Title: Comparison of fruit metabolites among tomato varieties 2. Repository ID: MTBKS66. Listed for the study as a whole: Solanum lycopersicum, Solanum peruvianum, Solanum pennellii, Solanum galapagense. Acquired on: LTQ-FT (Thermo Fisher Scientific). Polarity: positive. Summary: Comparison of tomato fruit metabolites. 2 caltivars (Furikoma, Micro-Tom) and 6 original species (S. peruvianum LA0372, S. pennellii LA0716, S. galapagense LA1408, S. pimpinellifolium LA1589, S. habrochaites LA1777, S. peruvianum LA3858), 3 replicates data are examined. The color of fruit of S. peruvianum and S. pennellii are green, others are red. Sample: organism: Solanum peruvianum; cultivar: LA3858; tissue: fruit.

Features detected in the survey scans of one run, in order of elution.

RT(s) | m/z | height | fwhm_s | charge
3215 | 379.039 | 7.0e4 | 18 | -
3215 | 235.175 | 8.3e3 | 15 | -
3216 | 236.184 | 9.1e4 | 29 | -
3216 | 794.581 | 4.2e4 | 29 | 1
3216 | 1139.614 | 1.1e4 | 40 | -
3216 | 1123.716 | 1.1e4 | 43 | -
3218 | 777.554 | 1.1e4 | 20 | -
3218 | 794.561 | 8.3e3 | 23 | -
3218 | 609.307 | 5.1e3 | 13 | -
3218 | 376.021 | 5.0e3 | 11 | -
3218 | 378.020 | 4.3e3 | 29 | -
3220 | 353.305 | 1.2e4 | 6 | -
3226 | 282.279 | 3.8e4 | 16 | 1
3226 | 308.001 | 2.3e4 | 18 | -
3226 | 801.551 | 9.1e3 | 11 | -
3226 | 1199.695 | 7.8e3 | 18 | -
3226 | 376.023 | 5.6e3 | 16 | -
3226 | 796.578 | 5.1e3 | 18 | -
3227 | 377.042 | 7.3e4 | 38 | 1
3227 | 380.039 | 4.8e3 | 40 | -
3229 | 796.597 | 3.5e4 | 36 | 1
3229 | 779.570 | 9.3e3 | 23 | -
3231 | 617.515 | 9.6e3 | 29 | -
3231 | 394.319 | 7.7e3 | 18 | -
3231 | 810.941 | 6.6e3 | 11 | -
3231 | 611.276 | 5.7e3 | 12 | -
3233 | 1124.645 | 2.3e4 | 149 | 1
3233 | 381.036 | 2.2e4 | 56 | -
3234 | 402.338 | 1.4e4 | 13 | -
3234 | 1101.658 | 6.7e3 | 20 | -
3236 | 236.185 | 8.6e4 | 11 | -
3236 | 811.924 | 1.3e4 | 25 | -
3236 | 235.175 | 5.2e3 | 39 | -
3240 | 810.884 | 7.5e3 | 16 | -
3240 | 817.524 | 7.1e3 | 13 | -
3242 | 460.343 | 1.4e4 | 13 | -
3242 | 443.316 | 1.3e4 | 11 | -
3242 | 539.621 | 1.0e4 | 14 | -
3242 | 469.348 | 8.3e3 | 11 | -
3243 | 309.998 | 2.4e4 | 23 | -
3245 | 490.390 | 1.4e4 | 11 | -
3245 | 1124.719 | 5.4e3 | 41 | -
3249 | 236.184 | 9.2e4 | 11 | -
3249 | 249.206 | 8.8e3 | 38 | -
3251 | 377.042 | 7.3e4 | 16 | -
3251 | 810.382 | 9.4e3 | 25 | -
3252 | 811.400 | 7.1e3 | 16 | -
3256 | 609.314 | 5.5e3 | 7 | -
3258 | 236.184 | 9.2e4 | 58 | -
3260 | 376.023 | 6.1e3 | 16 | -
3260 | 540.604 | 6.0e3 | 34 | -
3261 | 236.187 | 5.8e3 | 20 | -
3261 | 810.938 | 5.5e3 | 20 | -
3263 | 377.046 | 5.0e3 | 9 | -
3265 | 308.001 | 2.5e4 | 48 | -
3265 | 643.588 | 5.1e3 | 21 | -
3267 | 818.915 | 9.6e3 | 28 | -
3267 | 415.198 | 9.4e3 | 14 | -
3272 | 309.998 | 1.9e4 | 11 | -
3272 | 1123.717 | 1.1e4 | 48 | -
3274 | 540.939 | 5.8e3 | 16 | -
3274 | 377.016 | 4.0e3 | 14 | -
3276 | 1141.662 | 2.2e4 | 345 | -
3276 | 282.280 | 1.1e4 | 23 | -
3276 | 235.176 | 1.0e4 | 5 | -
3276 | 726.508 | 8.4e3 | 25 | -
3276 | 810.937 | 7.0e3 | 16 | -
3277 | 237.187 | 8.3e3 | 12 | -
3281 | 235.185 | 7.0e3 | 21 | -
3285 | 1253.536 | 1.9e4 | 61 | 1
3285 | 1126.692 | 1.2e4 | 125 | -
3285 | 810.379 | 1.0e4 | 22 | -
3285 | 1118.685 | 5.7e3 | 21 | -
3286 | 428.353 | 2.5e4 | 13 | -
3286 | 470.358 | 1.0e4 | 84 | -
3286 | 1036.629 | 6.3e3 | 13 | -
3286 | 553.931 | 5.6e3 | 14 | -
3290 | 308.001 | 2.5e4 | 16 | -
3290 | 810.883 | 8.5e3 | 13 | -
3290 | 249.206 | 7.2e3 | 18 | -
3292 | 469.348 | 6.1e3 | 25 | -
3294 | 887.571 | 1.5e4 | 22 | -
3297 | 1124.721 | 6.4e3 | 25 | -
3301 | 415.449 | 2.0e4 | 18 | -
3301 | 609.310 | 1.0e4 | 24 | -
3303 | 378.020 | 7.6e3 | 18 | -
3304 | 415.198 | 4.3e4 | 8 | 2
3304 | 380.029 | 4.0e4 | 12 | -
3304 | 570.828 | 2.7e4 | 8 | -
3304 | 540.958 | 1.7e4 | 8 | -
3304 | 609.240 | 1.3e4 | 14 | -
3306 | 553.264 | 6.3e4 | 14 | 3
3306 | 540.604 | 5.2e4 | 8 | -
3306 | 1080.557 | 2.9e4 | 6 | -
3306 | 376.045 | 2.6e4 | 13 | -
3306 | 1114.558 | 1.9e4 | 24 | 2
3306 | 611.278 | 1.9e4 | 12 | -
3306 | 376.024 | 7.9e3 | 14 | -
3307 | 309.995 | 4.4e4 | 5 | -
3307 | 811.903 | 1.9e4 | 29 | -
3310 | 810.883 | 2.8e4 | 8 | -
3310 | 1115.558 | 1.8e4 | 11 | -
3310 | 235.175 | 6.1e3 | 20 | -
3312 | 236.184 | 9.5e4 | 12 | -
3312 | 1217.563 | 3.3e4 | 55 | -
3312 | 625.277 | 1.1e4 | 15 | -
3312 | 1125.689 | 8.9e3 | 18 | -
3313 | 378.030 | 2.5e4 | 8 | -
3313 | 553.253 | 1.0e4 | 9 | 3
3315 | 267.951 | 3.5e4 | 9 | -
3318 | 309.987 | 5.2e3 | 12 | -
3321 | 553.253 | 9.5e3 | 35 | -
3324 | 309.005 | 6.6e4 | 20 | -
3324 | 376.039 | 6.1e4 | 32 | -
3324 | 308.005 | 3.1e4 | 11 | -
3324 | 313.993 | 1.8e4 | 26 | -
3324 | 308.008 | 1.0e4 | 15 | -
3324 | 1118.726 | 9.4e3 | 20 | -
3324 | 1217.509 | 5.0e3 | 9 | -
3327 | 269.948 | 1.5e4 | 20 | -
3327 | 579.272 | 7.9e3 | 59 | -
3332 | 377.042 | 9.6e3 | 24 | -
3332 | 1124.646 | 5.3e3 | 12 | -
3335 | 810.898 | 8.0e4 | 52 | -
3335 | 812.922 | 8.2e3 | 14 | -
3336 | 267.951 | 7.5e4 | 12 | -
3336 | 265.954 | 6.5e4 | 27 | -
3336 | 541.284 | 2.0e4 | 27 | -
3336 | 312.999 | 1.8e4 | 24 | -
3336 | 553.935 | 1.8e4 | 17 | -
3336 | 415.450 | 1.7e4 | 17 | -
3336 | 834.915 | 1.3e4 | 35 | -
3336 | 612.293 | 1.2e4 | 47 | -
3336 | 610.313 | 7.4e3 | 20 | -
3336 | 811.453 | 5.9e3 | 24 | -
3338 | 265.950 | 7.6e3 | 12 | -
3338 | 540.939 | 6.6e3 | 27 | -
3338 | 235.186 | 6.0e3 | 6 | -
3339 | 810.466 | 5.9e3 | 12 | -
3339 | 307.991 | 5.7e3 | 32 | -
3341 | 309.995 | 7.6e4 | 39 | 1
3341 | 570.326 | 2.9e4 | 26 | -
3341 | 267.955 | 4.8e3 | 21 | -
3342 | 1115.564 | 1.0e4 | 14 | -
3345 | 309.987 | 5.0e3 | 15 | -
3347 | 1118.730 | 1.3e4 | 21 | -
3347 | 1361.768 | 1.1e4 | 36 | -
3347 | 810.847 | 4.8e3 | 12 | -
3347 | 310.019 | 3.2e3 | 14 | -
3351 | 609.291 | 7.6e4 | 21 | -
3351 | 267.951 | 6.7e4 | 11 | -
3351 | 308.993 | 4.8e3 | 11 | -
3354 | 553.267 | 4.0e4 | 11 | -
3357 | 811.381 | 1.1e4 | 12 | -
3359 | 267.951 | 5.1e4 | 8 | -
3359 | 1140.659 | 9.9e3 | 44 | -
3359 | 1080.564 | 8.7e3 | 18 | -
3359 | 571.331 | 6.2e3 | 14 | -
3360 | 1495.759 | 8.7e3 | 8 | -
3360 | 1119.745 | 6.8e3 | 15 | -
3362 | 265.955 | 5.6e4 | 17 | -
3363 | 611.277 | 8.7e3 | 11 | -
3366 | 267.947 | 4.8e3 | 20 | -
3368 | 610.315 | 4.9e3 | 18 | -
3370 | 553.253 | 1.1e4 | 6 | -
3370 | 378.031 | 9.6e3 | 46 | -
3370 | 1361.283 | 9.3e3 | 12 | -
3371 | 265.954 | 8.8e4 | 18 | -
3371 | 376.039 | 7.5e4 | 26 | 1
3371 | 553.264 | 6.5e4 | 8 | 3
3371 | 540.948 | 6.3e4 | 6 | -
3371 | 812.424 | 4.8e4 | 24 | -
3371 | 235.179 | 4.4e4 | 18 | -
3371 | 1217.563 | 3.7e4 | 21 | -
3371 | 269.948 | 3.5e4 | 11 | -
3371 | 380.033 | 2.4e4 | 20 | -
3371 | 541.283 | 2.2e4 | 9 | -
3371 | 625.278 | 1.3e4 | 8 | -
3371 | 540.603 | 1.2e4 | 11 | -
3371 | 810.346 | 1.2e4 | 17 | 2
3371 | 843.457 | 1.1e4 | 12 | -
3371 | 1125.692 | 8.9e3 | 38 | -
3371 | 309.988 | 7.9e3 | 20 | -
3371 | 611.299 | 7.7e3 | 8 | -
3371 | 1102.663 | 7.5e3 | 35 | -
3371 | 312.001 | 7.0e3 | 12 | -
3373 | 307.890 | 3.6e3 | 12 | -
3379 | 311.002 | 5.1e4 | 12 | -
3380 | 811.885 | 5.6e3 | 14 | -
3382 | 1114.559 | 1.4e4 | 12 | -
3382 | 540.937 | 6.8e3 | 25 | -
3382 | 571.329 | 6.7e3 | 15 | -
3383 | 810.969 | 5.5e3 | 46 | -
3388 | 222.948 | 5.6e3 | 12 | -
3389 | 265.954 | 6.6e4 | 6 | -
3389 | 1495.763 | 1.1e4 | 6 | -
3389 | 1115.564 | 1.0e4 | 46 | -
3389 | 1219.569 | 8.5e3 | 21 | -
3391 | 810.849 | 6.6e3 | 17 | -
3391 | 310.995 | 3.7e3 | 14 | -
3393 | 267.952 | 5.5e4 | 15 | -
3393 | 553.936 | 1.3e4 | 11 | -
3393 | 415.199 | 1.3e4 | 64 | -
3393 | 1139.675 | 1.1e4 | 14 | -
3397 | 1119.741 | 6.4e3 | 14 | -
3399 | 312.999 | 2.2e4 | 17 | -
3399 | 835.415 | 7.8e3 | 12 | -
3399 | 610.314 | 6.6e3 | 28 | -
3400 | 154.998 | 4.6e3 | 23 | -
3406 | 810.936 | 2.9e4 | 12 | -
